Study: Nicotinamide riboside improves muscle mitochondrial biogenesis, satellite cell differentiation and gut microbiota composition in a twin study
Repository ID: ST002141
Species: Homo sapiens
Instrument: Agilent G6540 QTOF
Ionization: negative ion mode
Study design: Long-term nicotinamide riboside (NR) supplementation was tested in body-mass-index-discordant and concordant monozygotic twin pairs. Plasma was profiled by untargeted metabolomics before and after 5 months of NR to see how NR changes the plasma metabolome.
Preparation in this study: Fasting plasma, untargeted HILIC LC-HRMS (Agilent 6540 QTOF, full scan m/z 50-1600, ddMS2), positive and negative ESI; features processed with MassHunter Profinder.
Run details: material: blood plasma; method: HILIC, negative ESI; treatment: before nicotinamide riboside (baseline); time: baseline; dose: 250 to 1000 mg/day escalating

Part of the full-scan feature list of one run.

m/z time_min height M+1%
928.834 4.69 3.7e3 -
324.986 4.93 2.3e3 -
167.021 4.94 2.6e4 8
335.049 4.94 1.8e4 13
357.030 4.94 9.7e3 -
281.009 4.94 2.8e3 -
235.007 4.94 2.8e3 -
318.988 4.94 2.3e3 -
180.974 5.00 2.7e3 -
206.104 5.00 2.5e3 -
248.961 5.02 1.0e4 -
394.984 5.02 2.4e3 -
244.987 5.18 3.8e3 -
344.984 5.23 2.7e3 -
318.986 5.23 2.4e3 -
316.041 5.24 2.7e3 -
367.106 5.25 9.3e3 17
360.130 5.25 2.8e3 -
366.109 5.25 2.6e3 -
248.054 5.25 2.4e3 -
268.987 5.27 2.4e3 -
294.985 5.28 3.0e3 -
326.988 5.28 2.6e3 -
394.985 5.28 2.3e3 -
376.988 5.29 2.2e3 -
215.033 5.31 4.6e4 8
161.045 5.32 6.3e3 -
162.983 5.32 3.6e3 -
59.014 5.32 2.9e3 -
226.065 5.32 2.6e3 -
275.059 5.32 2.4e3 -
293.049 5.33 6.6e4 10
89.024 5.33 1.1e4 -
143.035 5.33 3.4e3 -
325.055 5.33 2.4e3 -
112.986 5.34 1.1e5 -
179.056 5.34 6.4e4 7
264.072 5.34 4.8e3 16
119.035 5.35 7.6e3 -
84.009 5.35 3.4e3 -
225.062 5.36 3.3e4 -
308.997 5.36 3.2e3 -
230.988 5.37 2.5e3 -
258.999 5.37 2.2e3 -
391.000 5.38 2.5e3 -
101.024 5.40 2.9e3 -
217.030 5.44 1.8e4 -
180.988 5.44 2.2e3 -
259.983 5.50 2.9e3 -
564.997 5.50 2.6e3 -
124.007 5.51 1.1e4 -
271.004 5.51 4.8e3 -
316.948 5.63 3.5e3 -
180.975 5.63 3.1e3 -
452.923 5.63 2.7e3 -
384.936 5.63 2.2e3 -
554.997 5.79 2.3e3 -
118.051 5.94 6.6e3 -
186.038 5.94 2.4e3 -
202.997 5.94 2.2e3 -
294.986 5.99 2.2e3 -
145.062 6.26 5.5e4 6
313.114 6.26 9.5e3 -
213.050 6.26 4.1e3 -
381.100 6.26 2.5e3 -
231.932 6.27 8.1e3 18
104.035 6.31 3.5e3 -
1059.001 6.39 2.6e3 38
691.011 6.40 1.1e4 25
690.004 6.40 7.8e3 -
689.001 6.40 4.3e3 -
342.000 6.40 4.3e3 -
1036.013 6.40 3.5e3 -
187.942 6.40 2.6e3 20
1035.008 6.40 2.3e3 -
1037.019 6.41 5.9e3 36
711.987 6.42 2.3e3 -
138.985 6.43 6.7e3 -
366.987 6.44 3.2e3 -
174.088 6.51 3.7e3 -
146.046 6.51 2.3e3 -
244.988 6.69 2.2e3 -
215.067 6.70 3.1e3 -
308.997 6.74 2.3e3 -
318.987 6.86 2.5e3 -
154.062 6.94 9.1e3 -
308.997 6.98 2.4e3 -
173.104 7.11 3.7e3 -
318.987 7.22 2.3e3 -
160.842 7.55 3.8e3 -
158.979 7.57 2.8e3 19
162.839 7.58 3.6e3 -
347.001 7.65 2.5e3 -
194.928 7.92 4.6e4 -
96.960 7.92 1.5e4 -
196.924 7.92 4.2e3 -
216.910 7.92 3.3e3 -
174.956 8.11 6.4e3 -
304.914 8.11 5.1e3 -
434.872 8.11 3.4e3 -
538.830 8.11 2.2e3 -
160.842 8.21 3.0e3 -
162.839 8.23 3.2e3 -
376.967 8.37 1.1e4 16
754.940 8.37 3.6e3 -
506.924 8.37 2.8e3 -
160.842 8.42 2.6e3 -
102.976 10.48 3.1e3 -
244.987 10.50 3.6e3 -
180.974 10.54 2.2e3 -
344.985 10.57 2.4e3 -
180.977 10.60 2.2e3 -
944.943 10.71 3.9e3 22
994.940 10.76 3.2e3 -
258.999 10.98 2.2e3 -
330.985 11.01 2.3e3 -
256.986 11.04 2.3e3 -
258.999 11.11 2.5e3 -
508.988 11.12 2.3e3 -
690.998 11.15 2.2e3 -
636.997 11.16 2.3e3 -
290.988 11.22 2.3e3 -
612.997 11.26 2.4e3 -
280.988 11.31 2.5e3 -
296.997 11.41 2.7e3 -
494.987 11.41 2.3e3 -
274.987 11.43 2.3e3 -
344.986 11.46 3.1e3 -
733.000 11.46 2.1e3 -
789.000 11.53 2.3e3 -
642.997 11.59 2.2e3 -
718.999 11.59 2.2e3 -
670.998 11.60 2.2e3 -
674.997 11.62 2.1e3 -
714.997 11.64 2.2e3 -
258.998 11.69 2.3e3 -
342.988 11.70 2.6e3 -
596.997 11.79 2.4e3 -
650.997 11.79 2.3e3 -
651.002 11.80 2.4e3 -
336.987 11.87 2.2e3 -
724.999 11.90 2.2e3 -
256.987 11.94 2.9e3 -
258.998 12.01 2.3e3 -
280.987 12.13 2.2e3 -
334.988 12.18 2.4e3 -
292.988 12.26 2.4e3 -
392.988 12.31 2.6e3 -
286.988 12.33 2.2e3 -
